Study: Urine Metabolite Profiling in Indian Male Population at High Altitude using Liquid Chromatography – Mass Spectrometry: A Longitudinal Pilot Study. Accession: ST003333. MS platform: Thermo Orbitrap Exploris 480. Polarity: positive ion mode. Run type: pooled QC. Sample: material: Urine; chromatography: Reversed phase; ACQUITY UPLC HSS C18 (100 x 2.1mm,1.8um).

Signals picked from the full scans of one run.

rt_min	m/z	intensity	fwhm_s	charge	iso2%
7.89	346.296	1.8e7	5	1	-
7.89	356.280	1.1e7	4	1	-
7.89	514.302	9.1e6	5	1	-
7.89	332.317	7.7e6	4	1	-
7.89	460.255	5.4e6	5	-	-
7.89	303.232	4.9e6	5	-	-
7.89	472.255	4.2e6	4	-	-
7.89	450.322	3.9e6	5	1	-
7.89	519.257	3.7e6	5	-	-
7.89	350.143	3.1e6	4	-	-
7.90	374.364	1.4e7	7	1	-
7.90	344.280	7.0e6	5	1	-
7.90	392.280	4.5e6	5	1	-
7.90	254.176	2.5e6	5	-	-
7.92	510.328	7.4e6	4	1	-
7.92	490.302	6.2e6	5	1	-
7.92	370.205	3.8e6	4	-	-
7.92	533.308	1.9e6	5	-	-
7.93	203.180	9.0e6	9	1	-
7.93	221.190	2.3e6	6	-	-
7.95	214.098	8.0e6	5	1	-
7.95	256.191	6.5e6	4	-	-
7.95	437.215	2.3e6	8	-	-
7.97	286.275	7.6e6	4	1	-
7.97	217.159	3.2e6	5	-	-
7.97	532.349	2.4e6	9	1	-
7.98	343.296	1.2e7	5	1	-
7.98	449.252	3.1e6	10	1	-
7.98	219.188	2.4e6	4	-	-
7.98	488.323	2.2e6	9	1	-
7.98	472.219	2.0e6	3	-	-
8.00	432.260	8.6e6	7	1	-
8.00	444.296	2.2e6	10	1	-
8.02	425.248	1.6e7	5	1	-
8.02	493.249	1.0e7	5	1	-
8.02	390.286	6.6e6	4	-	-
8.02	358.296	5.9e6	4	1	-
8.02	418.146	4.2e6	5	-	-
8.02	164.038	3.3e6	5	-	-
8.02	418.317	2.1e6	6	-	-
8.03	510.328	3.5e6	4	-	-
8.03	394.296	2.6e6	5	-	-
8.03	493.302	2.5e6	4	-	-
8.05	370.296	2.9e6	5	-	-
8.08	318.301	9.7e6	4	-	-
8.08	258.280	8.5e6	4	-	-
8.10	376.260	1.5e7	5	1	-
8.10	421.318	1.1e7	5	1	-
8.10	398.242	2.6e6	4	-	-
8.11	279.207	1.2e7	4	1	2
8.11	209.118	7.0e6	4	-	-
8.11	251.128	6.8e6	4	-	-
8.11	317.212	4.2e6	4	-	-
8.11	205.195	2.1e6	5	-	-
8.13	610.396	2.4e6	4	1	-
8.15	235.170	2.2e6	5	-	-
8.16	198.103	1.0e7	4	1	-
8.18	286.275	1.1e7	4	-	-
8.20	219.175	1.3e7	5	1	-
8.20	404.187	7.1e6	5	1	-
8.20	427.263	6.0e6	5	1	-
8.20	495.265	4.8e6	4	1	-
8.20	346.296	2.6e6	4	-	-
8.20	121.101	2.0e6	5	-	-
8.21	374.327	3.5e6	7	1	-
8.23	402.359	7.0e6	6	1	-
8.25	304.300	3.4e6	4	-	-
8.26	432.239	1.3e7	4	1	-
8.26	437.194	5.1e6	4	1	-
8.26	382.205	3.4e6	4	1	-
8.26	488.302	2.3e6	4	1	-
8.26	453.168	2.3e6	4	-	-
8.26	446.255	2.2e6	4	-	-
8.28	261.197	2.4e6	5	1	-
8.30	314.306	2.1e6	3	-	-
8.31	402.322	7.4e6	4	1	-
8.35	115.070	3.6e6	8	-	-
8.40	374.364	7.7e6	4	1	-
8.41	286.311	3.9e6	4	-	-
8.41	346.332	2.8e6	4	-	-
8.43	242.285	1.3e7	3	1	-
8.43	458.349	4.1e6	6	1	-
8.46	356.353	5.4e6	5	1	-
8.48	358.332	4.8e6	4	-	-
8.49	344.317	2.9e6	4	-	-
8.53	263.212	3.4e6	6	1	-
8.54	344.353	2.3e6	4	-	-
8.59	386.327	1.6e7	5	1	2
8.62	105.034	2.9e6	6	-	-
8.64	101.071	2.1e6	32	-	-
8.67	118.086	6.5e6	46	-	-
8.69	358.369	8.7e6	4	1	-
8.79	372.348	2.3e6	4	-	-
8.80	284.332	6.3e6	4	1	-
8.80	105.034	2.7e6	8	-	-
8.87	118.086	6.5e6	8	-	-
8.88	414.358	6.1e6	5	1	-
8.90	620.437	2.1e6	4	1	-
8.92	576.411	1.9e6	4	1	-
8.96	105.034	2.8e6	9	-	-
9.00	101.071	2.8e6	21	-	-
9.01	118.086	6.7e6	9	-	-
9.01	180.066	4.5e6	6	-	-
9.06	105.034	3.0e6	9	-	-
9.06	149.023	2.5e6	4	-	-
9.06	372.348	2.3e6	4	-	-
9.08	101.071	3.1e6	7	-	-
9.09	104.071	3.0e6	21	-	-
9.11	731.606	2.2e6	68	-	-
9.14	185.129	3.9e6	12	-	-
9.18	118.086	6.4e6	8	-	-
9.21	101.071	3.3e6	6	-	-
9.21	105.034	2.6e6	7	-	-
9.24	811.605	1.9e6	61	-	-
9.27	786.601	7.8e6	65	-	-
9.27	688.521	2.0e6	6	1	-
9.27	144.102	2.0e6	51	-	-
9.29	810.601	3.5e6	67	-	-
9.29	644.495	3.1e6	6	1	9
9.31	600.469	4.9e6	6	1	10
9.31	758.570	2.4e6	71	1	-
9.32	873.645	1.1e7	25	1	13
9.32	556.443	6.6e6	6	1	-
9.34	512.416	5.3e6	6	1	-
9.34	836.617	4.0e6	66	1	-
9.34	787.605	4.0e6	66	1	-
9.36	118.086	5.6e6	15	-	-
9.36	101.071	4.1e6	9	-	-
9.36	468.390	3.6e6	6	1	-
9.36	424.364	2.6e6	6	1	-
9.36	744.591	2.2e6	57	1	-
9.40	185.129	5.1e6	44	-	-
9.40	104.071	3.0e6	38	-	-
9.42	507.272	1.5e7	4	1	5
9.42	523.246	9.7e6	4	1	-
9.42	585.354	6.6e6	4	1	-
9.42	516.333	6.0e6	4	1	-
9.42	558.380	4.9e6	4	1	11
9.42	987.603	4.7e6	4	-	-
9.42	556.364	3.5e6	5	1	-
9.42	584.395	3.2e6	5	1	-
9.42	337.201	3.0e6	4	-	-
9.42	570.380	2.0e6	6	1	-
9.42	1244.869	2.0e6	4	1	32
9.45	498.489	1.4e7	4	1	-
9.45	143.082	2.1e6	16	-	-
9.47	130.050	2.0e6	17	-	-
9.54	658.510	3.8e6	6	1	8
9.54	702.536	2.1e6	6	1	-
9.55	873.645	1.1e7	15	1	17
9.55	614.484	6.1e6	6	1	8
9.55	336.327	3.1e6	4	1	-
9.57	512.504	1.0e7	4	1	-
9.57	103.131	3.7e6	3	-	-
9.59	526.432	1.2e7	5	1	6
9.59	570.458	8.1e6	6	1	8
9.60	482.406	1.0e7	6	1	4
9.60	438.380	6.7e6	6	1	-
9.60	118.086	5.2e6	25	-	-
9.62	394.353	3.6e6	6	1	-
9.64	352.321	7.7e6	4	1	-
9.64	465.381	3.8e6	4	1	-
9.64	397.379	2.2e6	4	1	-
9.65	143.082	2.8e6	11	-	-
9.65	300.290	2.5e6	4	-	-
9.67	570.546	5.0e6	4	1	-
9.69	115.070	4.5e6	5	-	-
9.70	101.071	6.5e6	16	-	-
9.72	782.567	6.6e6	59	1	-
9.72	129.066	2.3e6	40	-	-
9.75	540.499	1.5e7	4	1	-
9.77	642.479	1.9e6	5	1	-
9.79	598.453	2.3e6	6	1	-
9.80	338.342	1.4e7	5	1	-
9.80	469.412	5.3e6	5	1	-
9.80	356.353	4.5e6	5	1	-
9.80	734.527	3.0e6	12	-	-
9.80	378.335	2.8e6	6	1	-
9.80	674.506	2.6e6	38	1	9
9.80	554.427	2.3e6	6	1	-
9.80	628.500	2.0e6	7	-	-
9.82	540.536	1.2e7	5	1	-
9.82	584.474	3.4e6	5	1	-
9.82	313.285	2.1e6	4	-	-
9.84	540.448	4.2e6	5	1	6
9.84	510.525	3.4e6	4	-	-
9.84	510.401	2.0e6	6	1	-
9.85	496.422	5.0e6	6	1	-
9.85	452.395	3.9e6	5	1	-
9.85	408.369	2.4e6	6	1	-
9.87	136.048	8.0e6	4	-	-
9.87	466.535	7.7e6	4	-	-
9.89	227.125	4.2e6	15	1	-
9.89	353.267	3.0e6	4	-	-
9.90	554.177	1.6e7	5	1	27
9.90	371.102	6.2e6	5	1	16
9.90	537.150	2.8e6	4	1	31
9.92	282.280	3.2e6	5	-	-
9.95	598.577	7.1e6	4	1	-
9.97	124.087	5.2e6	7	-	-
9.97	354.337	2.3e6	5	-	-
10.00	101.071	8.5e6	18	-	-
10.04	426.343	1.6e7	25	1	3
10.04	470.370	1.4e7	40	1	-
10.04	514.396	1.3e7	25	1	-
10.04	382.317	1.3e7	25	1	3
10.04	558.422	1.1e7	25	1	6
10.04	602.448	8.1e6	26	1	8
10.04	484.385	8.0e6	25	1	5
10.04	454.375	7.9e6	25	1	-
10.04	440.359	7.8e6	26	1	-
10.04	498.401	7.5e6	30	1	4
10.04	396.333	7.2e6	24	-	-
10.04	528.411	7.2e6	25	1	-
10.04	410.348	7.1e6	25	1	-
10.04	321.264	6.6e6	24	1	-
10.04	646.474	6.1e6	24	1	8
10.04	542.427	6.0e6	27	1	7
10.04	572.437	5.6e6	25	1	6
10.04	338.291	5.1e6	23	1	-
10.04	586.453	4.9e6	25	1	-
10.04	616.464	4.6e6	18	1	10
10.04	366.322	4.4e6	25	1	-
10.04	690.500	4.4e6	25	1	7
10.04	630.479	3.6e6	25	1	-
10.04	352.306	3.6e6	25	-	-
10.04	335.280	3.4e6	27	1	-
10.04	349.295	3.4e6	24	-	-
10.04	660.490	3.2e6	24	1	-
10.04	365.290	2.8e6	23	1	-
10.04	704.516	2.6e6	13	-	-
10.04	718.532	2.0e6	25	-	-
10.05	598.577	2.8e6	5	-	-
10.07	568.531	1.2e7	4	1	-
10.07	103.131	4.8e6	6	-	-
10.07	171.149	2.7e6	42	-	-
10.13	101.071	9.0e6	8	-	-
10.13	166.098	2.4e6	30	-	-
10.15	143.082	3.9e6	256	-	-
10.15	302.233	2.1e6	24	-	-
10.17	568.567	6.6e6	4	1	-
10.20	494.567	1.6e7	5	1	6
10.23	406.330	2.0e7	5	1	3
10.23	497.407	1.9e7	5	1	4
10.23	429.406	8.2e6	5	1	3
10.23	171.149	2.2e6	6	-	-
10.26	341.317	2.6e6	4	1	-
10.26	649.124	2.0e6	5	1	42
10.31	227.125	7.0e6	7	1	-
10.31	381.298	4.2e6	4	-	-
10.31	626.609	2.2e6	6	1	-
10.46	101.071	8.7e6	19	-	-
10.46	596.562	5.3e6	6	1	8
10.46	504.361	2.6e6	5	1	-
10.46	572.362	2.2e6	4	-	-
10.52	1276.355	3.3e6	223	1	-
10.57	1072.309	2.4e6	13	1	94
10.59	171.149	2.0e6	56	-	-
10.60	596.598	2.3e6	7	1	11
10.62	522.598	5.8e6	14	1	7
10.64	707.169	4.1e6	4	1	37
10.64	723.143	3.5e6	4	1	56
10.72	122.097	1.9e6	27	-	-
10.73	114.065	2.2e6	4	-	-
10.78	136.048	5.6e6	19	-	-
10.82	101.071	8.9e6	37	-	-
10.83	136.048	6.1e6	6	-	-
10.90	124.087	1.1e7	54	-	-
10.91	610.614	2.1e6	10	1	13
11.01	122.097	2.3e6	20	-	-
11.03	550.629	2.6e6	11	1	12
11.04	776.233	5.5e6	6	1	46
11.04	781.188	4.7e6	6	1	51
11.04	797.162	4.6e6	6	1	61
11.12	338.342	1.5e7	5	1	3
11.19	101.071	8.1e6	10	-	-
11.19	144.982	2.2e6	54	-	-
11.32	139.988	2.2e6	55	-	-
11.40	122.097	2.3e6	23	-	-
11.40	184.986	1.9e6	54	-	-
11.45	536.166	2.5e6	5	1	25
11.50	101.071	8.4e6	41	-	-
11.53	855.207	4.2e6	7	1	54
11.53	871.181	4.1e6	7	1	74
11.53	850.252	2.9e6	7	1	62
11.53	122.097	2.2e6	8	-	-
11.55	103.131	4.5e6	21	-	-
11.59	124.087	8.2e6	8	-	-
11.61	184.986	2.2e6	10	-	-
11.66	139.988	2.5e6	20	-	-
11.71	136.048	1.4e7	48	-	-
11.77	184.986	2.3e6	11	-	-
11.77	122.097	2.3e6	8	-	-
11.85	184.986	2.5e6	5	-	-
11.89	1298.285	2.2e6	175	-	-
11.94	103.131	4.3e6	9	-	-
11.94	184.986	2.6e6	4	-	-
11.95	124.087	6.6e6	8	-	-
11.95	152.022	2.3e6	56	-	-
12.02	610.185	5.1e6	6	1	34
12.02	1299.283	2.5e6	176	-	-
12.05	184.986	2.7e6	7	-	-
12.07	124.087	7.4e6	6	-	-
12.08	136.048	1.5e7	32	-	-
12.08	122.097	2.4e6	19	-	-
12.13	124.087	7.0e6	4	-	-
12.18	945.200	3.1e6	8	1	80
12.18	929.226	2.9e6	9	1	70
12.21	184.986	3.3e6	14	-	-
12.21	122.097	2.6e6	8	-	-
12.23	685.436	1.8e7	7	1	10
12.23	124.087	8.0e6	7	-	-
12.23	776.513	5.5e6	6	1	13
12.23	103.132	4.3e6	5	-	-
12.23	764.575	4.1e6	6	1	15
12.23	736.544	2.0e6	7	1	13
12.25	708.512	8.9e6	6	1	11
12.25	701.410	4.8e6	6	1	12
12.25	680.481	4.3e6	5	1	12
12.25	763.518	3.4e6	7	1	16
12.25	663.454	3.1e6	5	1	12
12.25	798.495	2.1e6	6	1	13
12.36	101.071	8.8e6	29	-	-
12.36	111.020	2.3e6	19	-	-
12.41	184.986	3.2e6	8	-	-
12.42	152.022	2.2e6	74	-	-
12.51	184.986	3.4e6	6	-	-
12.56	124.087	7.9e6	22	-	-
12.56	122.097	2.6e6	26	-	-
12.60	111.020	2.3e6	9	-	-
12.64	184.986	3.7e6	10	-	-
12.80	136.048	1.5e7	35	-	-
12.80	124.087	7.3e6	13	-	-
12.82	122.097	2.4e6	7	-	-
12.86	122.097	2.5e6	10	-	-
12.96	111.020	2.9e6	34	-	-
12.98	101.071	9.6e6	11	-	-
12.98	184.986	4.1e6	24	-	-
13.03	124.087	7.7e6	20	-	-
13.09	101.071	9.1e6	6	-	-
13.09	1019.219	2.0e6	11	1	76
13.11	122.097	2.5e6	16	-	-
13.29	111.020	2.6e6	7	-	-
13.30	136.048	1.5e7	18	-	-
13.30	122.097	2.5e6	13	-	-
13.37	454.375	2.0e7	4	1	3
13.37	484.385	1.9e7	5	1	4
13.37	498.401	1.7e7	5	1	5
13.37	440.359	1.7e7	6	1	-
13.37	602.448	1.7e7	4	1	5
13.37	528.411	1.6e7	5	1	5
13.37	387.272	1.6e7	4	1	-
13.37	410.348	1.5e7	6	1	-
13.37	542.427	1.5e7	6	1	7
13.37	396.333	1.4e7	6	1	-
13.37	343.246	1.3e7	4	1	-
13.37	572.437	1.3e7	5	1	4
13.37	646.474	1.1e7	6	1	9
13.37	321.264	1.1e7	6	1	-
13.37	586.453	1.1e7	6	1	8
13.37	357.262	9.9e6	4	1	-
13.37	371.277	9.2e6	4	1	-
13.37	327.251	9.0e6	5	1	-
13.37	401.288	8.6e6	4	1	-
13.37	415.304	8.4e6	4	1	-
13.37	431.299	8.4e6	6	1	-
13.37	630.479	8.0e6	4	1	-
13.37	616.463	8.0e6	6	1	9
13.37	338.291	7.9e6	7	1	-
13.37	366.322	7.8e6	6	1	-
13.37	690.500	7.7e6	6	1	-
13.37	313.235	6.9e6	4	1	-
13.37	299.220	6.3e6	5	1	-
13.37	335.280	6.3e6	7	1	-
13.37	660.490	6.1e6	5	1	-
13.37	352.306	6.1e6	6	1	-
13.37	674.505	5.9e6	5	1	-
13.37	349.295	4.8e6	7	1	-
13.37	734.526	4.7e6	5	1	8
13.37	475.325	4.4e6	7	1	-
13.37	459.330	4.3e6	7	1	-
13.37	365.290	4.3e6	7	1	-
13.37	704.516	4.3e6	4	1	-
13.37	445.314	4.2e6	7	1	-
13.37	718.532	4.0e6	5	1	-
13.37	519.351	3.8e6	7	1	-
13.37	535.325	3.4e6	7	1	-
13.37	403.246	3.3e6	4	1	-
13.37	579.351	3.2e6	6	1	-
13.37	778.553	3.0e6	5	1	-
13.37	748.542	3.0e6	5	1	-
13.37	623.377	2.8e6	6	1	-
13.37	762.558	2.5e6	4	1	-
13.37	359.220	2.4e6	5	-	-
13.37	491.299	2.4e6	8	1	-
13.37	563.377	2.4e6	7	1	-
13.37	489.341	2.4e6	7	1	-
13.37	547.383	2.3e6	4	1	-
13.37	447.273	2.3e6	6	1	-
13.37	822.579	2.0e6	4	1	-
